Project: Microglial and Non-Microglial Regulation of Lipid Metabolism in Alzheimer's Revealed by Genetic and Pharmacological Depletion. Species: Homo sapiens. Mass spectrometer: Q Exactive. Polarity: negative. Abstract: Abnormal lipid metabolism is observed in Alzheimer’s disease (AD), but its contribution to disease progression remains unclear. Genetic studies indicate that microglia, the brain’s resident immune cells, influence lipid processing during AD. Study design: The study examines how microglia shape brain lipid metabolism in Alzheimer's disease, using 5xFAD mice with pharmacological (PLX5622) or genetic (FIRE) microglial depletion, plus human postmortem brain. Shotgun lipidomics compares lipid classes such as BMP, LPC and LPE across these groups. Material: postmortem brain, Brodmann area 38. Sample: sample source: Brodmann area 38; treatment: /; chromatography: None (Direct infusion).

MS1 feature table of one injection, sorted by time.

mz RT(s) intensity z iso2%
588.274 118 8.4e4 - -
861.587 118 7.6e4 - -
586.345 118 5.5e4 - -
621.416 118 5.2e4 - -
665.522 118 4.9e4 - -
678.459 119 1.6e5 - -
566.518 119 1.1e5 - -
603.317 119 9.1e4 - -
558.278 119 8.2e4 - -
799.530 119 8.1e4 - -
896.557 119 8.0e4 - -
866.496 119 7.8e4 - -
604.357 119 7.0e4 - -
618.875 119 1.2e5 - -
974.823 119 8.2e4 - -
846.632 119 8.1e4 - -
979.556 119 7.1e4 - -
720.853 119 6.8e4 - -
678.237 119 4.9e4 - -
731.989 121 6.2e4 - -
724.522 121 5.8e4 - -
919.652 121 5.3e4 - -
868.943 121 3.7e4 - -
726.939 122 6.7e4 - -
685.585 122 5.7e4 - -
773.510 122 5.2e4 - -
696.600 122 5.8e4 - -
746.505 123 1.2e5 - -
960.926 123 6.7e4 - -
680.568 123 6.0e4 - -
862.646 123 1.7e5 - -
698.464 123 1.4e5 - -
970.930 123 8.8e4 - -
723.510 123 6.9e4 - -
729.557 123 6.1e4 - -
792.522 123 5.9e4 - -
794.525 124 1.4e5 - -
587.366 124 1.2e5 - -
745.551 124 1.1e5 - -
731.500 124 1.0e5 - -
721.515 124 8.0e4 - -
942.918 124 5.2e4 - -
753.010 125 1.5e5 - -
747.490 125 1.5e5 - -
821.546 125 1.3e5 - -
885.586 125 1.2e5 - -
701.989 125 1.1e5 - -
936.930 125 1.1e5 - -
629.541 125 9.0e4 - -
754.568 125 8.0e4 - -
682.440 125 7.2e4 - -
873.633 125 7.1e4 - -
601.491 125 6.7e4 - -
760.533 126 1.1e5 - -
808.659 126 8.7e4 - -
942.799 126 8.1e4 - -
768.541 126 7.2e4 - -
678.618 126 6.8e4 - -
678.456 128 1.6e5 - -
804.530 128 8.2e4 - -
826.670 128 7.9e4 - -
938.825 128 6.9e4 - -
772.520 129 1.4e5 - -
700.981 129 1.1e5 - -
901.536 129 1.1e5 - -
675.936 129 9.2e4 - -
870.938 129 9.1e4 - -
684.535 129 7.8e4 - -
878.620 129 7.8e4 - -
834.782 129 7.6e4 - -
802.510 129 8.4e4 - -
766.564 129 8.0e4 - -
768.508 129 4.7e4 - -
725.931 130 9.4e4 - -
796.569 130 4.6e4 - -
859.655 130 4.6e4 - -
817.495 130 1.1e5 - -
582.373 130 8.8e4 - -
817.529 130 5.7e4 - -
968.934 131 9.7e4 - -
738.954 131 8.8e4 - -
847.636 131 8.7e4 - -
726.365 131 8.6e4 - -
720.853 131 8.5e4 - -
770.563 131 8.3e4 - -
697.456 131 5.3e4 - -
762.514 132 1.7e5 - -
875.604 132 1.6e5 - -
765.519 132 1.6e5 - -
600.488 132 1.6e5 - -
722.966 132 1.6e5 - -
721.496 132 1.5e5 - -
607.467 132 1.5e5 - -
793.495 132 1.5e5 - -
741.010 132 1.3e5 - -
582.278 132 1.2e5 - -
855.494 132 1.2e5 - -
594.875 132 1.1e5 - -
674.478 132 1.1e5 - -
918.826 132 1.1e5 - -
773.988 132 1.1e5 - -
753.556 132 1.0e5 - -
870.467 132 1.0e5 - -
604.357 132 1.0e5 - -
876.580 132 8.5e4 - -
581.509 132 8.3e4 - -
724.444 132 8.0e4 - -
908.529 132 7.8e4 - -
906.650 132 7.6e4 - -
723.450 132 7.3e4 - -
857.461 132 1.6e5 - -
869.602 132 1.5e5 - -
659.941 132 1.4e5 - -
716.517 132 1.4e5 - -
848.630 132 1.1e5 - -
759.933 132 9.8e4 - -
626.945 132 8.9e4 - -
976.920 132 8.0e4 - -
868.943 132 7.6e4 - -
995.550 132 7.4e4 - -
871.562 133 8.6e4 - -
568.533 133 7.3e4 - -
792.930 133 1.5e5 - -
563.499 133 1.4e5 - -
915.489 133 1.2e5 - -
721.515 133 1.1e5 - -
681.467 133 9.7e4 - -
578.269 133 8.7e4 - -
876.927 133 8.4e4 - -
822.594 133 7.7e4 - -
696.599 133 6.8e4 - -
622.481 134 7.6e4 - -
863.649 134 1.3e5 - -
861.633 134 1.1e5 - -
665.540 134 4.2e4 - -
827.450 135 1.3e5 - -
776.935 135 1.1e5 - -
824.654 135 8.3e4 - -
772.981 135 6.9e4 - -
678.459 136 1.7e5 - -
825.925 136 1.1e5 - -
581.868 136 7.5e4 - -
756.511 136 1.4e5 - -
942.918 136 1.1e5 - -
566.518 136 9.8e4 - -
979.556 136 8.0e4 - -
551.185 138 4.9e4 - -
760.941 138 1.3e5 - -
618.373 139 1.6e5 - -
580.358 139 1.2e5 - -
729.008 139 1.2e5 - -
626.945 139 1.2e5 - -
726.939 139 1.0e5 - -
700.410 139 7.9e4 - -
851.519 139 7.0e4 - -
709.937 139 1.6e5 - -
935.660 139 1.6e5 - -
772.520 139 1.5e5 - -
581.948 139 1.2e5 - -
659.544 139 1.1e5 - -
876.579 139 1.1e5 - -
745.551 139 1.1e5 - -
915.580 139 1.1e5 - -
830.584 139 1.0e5 - -
834.780 139 7.8e4 - -
861.587 139 7.7e4 - -
754.568 140 1.6e5 - -
771.529 140 1.3e5 - -
715.498 140 1.2e5 - -
876.928 140 1.1e5 - -
822.594 140 9.8e4 - -
909.634 140 1.6e5 - -
843.510 140 1.4e5 - -
885.587 140 1.4e5 - -
820.578 140 1.4e5 - -
785.509 140 1.3e5 - -
867.510 140 1.3e5 - -
794.525 140 1.3e5 - -
976.776 140 1.2e5 - -
982.834 140 1.2e5 - -
888.661 140 1.1e5 - -
898.645 140 1.1e5 - -
581.867 140 1.1e5 2 -
732.475 140 1.0e5 - -
870.938 140 1.0e5 - -
684.535 140 1.0e5 - -
844.554 140 1.0e5 - -
958.913 140 9.7e4 - -
760.533 140 9.7e4 - -
583.467 140 9.2e4 - -
619.379 140 8.8e4 - -
609.483 140 8.5e4 - -
788.774 140 7.7e4 - -
930.662 140 7.6e4 - -
834.261 140 7.4e4 - -
621.416 140 7.4e4 - -
826.671 140 7.4e4 - -
580.958 140 7.2e4 - -
958.784 140 6.3e4 - -
975.913 140 6.3e4 - -
863.604 141 1.6e5 - -
686.851 141 1.4e5 - -
759.933 141 1.4e5 - -
925.917 141 1.2e5 - -
576.442 141 1.6e5 - -
577.436 141 1.2e5 - -
603.317 141 8.6e4 - -
588.502 142 1.6e5 - -
593.366 142 1.5e5 - -
597.469 142 1.1e5 - -
699.490 142 1.1e5 - -
572.476 142 1.0e5 - -
601.491 142 7.3e4 - -
915.489 142 6.9e4 - -
592.358 142 1.4e5 - -
593.403 142 1.2e5 - -
731.499 142 1.1e5 - -
746.527 142 7.4e4 - -
776.936 142 6.6e4 - -
879.493 143 1.2e5 - -
824.570 143 1.2e5 - -
938.824 143 8.9e4 - -
772.506 143 8.0e4 - -
580.358 143 6.4e4 - -
692.936 143 1.7e5 - -
617.365 143 1.7e5 - -
607.883 143 1.6e5 - -
603.507 143 1.5e5 - -
864.602 143 1.4e5 - -
734.464 143 1.4e5 - -
753.012 143 1.1e5 - -
808.659 143 1.1e5 - -
824.654 143 1.0e5 - -
771.388 143 9.5e4 - -
741.377 143 8.9e4 - -
622.481 143 8.2e4 - -
766.564 143 7.5e4 - -
665.543 143 6.8e4 - -
556.312 144 1.3e5 - -
678.903 144 5.9e4 - -
774.494 147 1.3e5 - -
827.451 147 9.4e4 - -
651.401 147 7.9e4 - -
871.563 147 7.7e4 - -
865.495 148 1.6e5 - -
860.934 148 1.5e5 - -
942.918 148 1.2e5 - -
814.587 148 1.2e5 - -
918.826 148 9.2e4 - -
617.867 148 8.1e4 - -
909.635 148 1.5e5 - -
723.510 148 7.0e4 - -
851.519 148 6.5e4 - -
919.665 149 1.1e5 - -
715.499 149 1.0e5 - -
974.822 149 1.0e5 - -
621.416 149 8.9e4 - -
597.469 149 8.7e4 - -
696.600 149 8.4e4 - -
834.783 149 8.0e4 - -
723.450 149 7.0e4 - -
629.485 149 5.2e4 - -
605.867 150 1.7e5 - -
798.557 150 1.3e5 - -
823.560 150 1.2e5 - -
572.476 150 1.2e5 - -
678.458 150 1.7e5 - -
684.580 150 1.5e5 1 -
869.546 150 1.5e5 - -
762.514 150 1.5e5 - -
820.541 150 1.5e5 - -
772.520 150 1.4e5 - -
893.529 150 1.4e5 - -
842.926 150 1.3e5 - -
646.608 150 1.2e5 - -
565.278 150 1.2e5 - -
665.434 150 1.1e5 - -
659.544 150 1.1e5 - -
824.571 150 1.1e5 - -
576.948 150 1.1e5 - -
829.572 150 1.0e5 - -
603.317 150 9.8e4 - -
822.572 150 9.8e4 - -
721.515 150 9.7e4 - -
630.535 150 9.6e4 - -
888.661 150 9.1e4 - -
732.475 150 9.0e4 - -
766.564 150 8.4e4 - -
799.527 150 8.3e4 - -
714.465 150 8.2e4 - -
817.528 150 6.2e4 - -
783.531 151 1.6e5 - -
857.460 151 1.5e5 - -
743.535 151 1.4e5 - -
701.485 151 1.4e5 - -
768.543 151 1.4e5 - -
721.496 151 1.4e5 - -
845.638 151 1.3e5 1 -
698.966 151 1.2e5 - -
771.388 151 1.0e5 - -
822.594 151 1.0e5 - -
592.860 151 8.8e4 - -
875.921 151 8.6e4 - -
665.543 151 7.3e4 - -
840.596 151 6.1e4 - -
854.489 151 1.5e5 - -
773.487 151 1.4e5 - -
593.867 151 1.3e5 - -
957.781 151 8.9e4 - -
865.606 151 7.7e4 - -
804.531 151 5.1e4 - -
575.942 152 7.2e4 - -
719.481 153 8.1e4 - -
794.942 153 6.1e4 - -
858.920 154 5.6e4 - -
825.925 155 8.2e4 - -
936.929 155 1.2e5 - -
678.457 156 1.5e5 - -
826.933 156 1.4e5 - -
774.494 156 1.3e5 2 -
789.575 156 1.1e5 - -
858.651 156 8.0e4 - -
834.262 156 7.9e4 - -
898.645 156 7.7e4 - -
826.509 156 7.7e4 - -
580.958 156 7.1e4 - -
994.933 156 6.3e4 - -
871.562 156 6.2e4 - -
775.928 156 8.4e4 - -
792.523 156 7.7e4 - -
701.525 158 1.5e5 - -
681.467 158 9.6e4 - -
753.556 158 9.5e4 - -
907.525 158 1.6e5 - -
747.490 158 1.6e5 - -
772.520 158 1.6e5 - -
582.277 158 1.4e5 - -
709.936 158 1.4e5 - -
867.510 158 1.3e5 - -
879.493 158 1.2e5 - -
804.559 158 1.1e5 - -
566.518 158 1.1e5 - -
597.469 158 1.0e5 - -
893.636 158 8.4e4 - -
979.556 158 8.0e4 - -
581.366 159 1.7e5 2 -
759.933 159 1.3e5 - -
592.358 159 1.1e5 - -
604.358 159 1.1e5 - -
797.543 159 1.1e5 - -
845.602 159 1.0e5 - -
702.509 159 9.6e4 - -
622.481 159 9.3e4 - -
802.510 159 8.8e4 - -
905.510 159 8.5e4 - -
968.934 159 8.3e4 - -
871.618 159 1.3e5 - -
872.529 159 1.2e5 - -
563.499 159 1.2e5 - -
868.942 159 8.8e4 - -
760.534 160 1.5e5 - -
701.486 160 1.3e5 - -
593.867 160 1.0e5 - -
665.433 160 8.2e4 - -
725.931 160 1.4e5 - -
880.601 160 1.3e5 - -
901.536 160 1.2e5 - -
769.528 160 1.1e5 - -
723.490 160 1.0e5 - -
804.530 160 8.7e4 - -
722.464 161 1.6e5 - -
594.875 161 1.5e5 - -
860.584 161 1.3e5 - -
885.586 161 1.1e5 - -
675.935 161 1.1e5 - -
621.416 161 6.5e4 - -
581.948 161 1.1e5 - -
700.410 161 8.7e4 - -
565.433 161 7.0e4 - -
760.539 162 1.2e5 - -
772.505 162 1.1e5 - -
588.488 162 9.8e4 - -
908.917 162 7.8e4 - -
938.824 162 7.3e4 - -
721.515 162 7.2e4 - -
729.556 162 6.8e4 - -
592.561 162 6.4e4 - -
875.922 162 6.2e4 - -
709.364 162 6.2e4 - -
915.489 163 9.9e4 - -
889.554 163 9.8e4 - -
586.345 163 8.1e4 - -
858.651 163 7.6e4 - -
876.579 163 6.9e4 - -
624.947 163 6.2e4 - -
680.950 163 5.4e4 - -
772.981 164 8.9e4 - -
603.317 164 7.4e4 - -
871.561 164 7.0e4 - -
830.585 165 7.5e4 - -
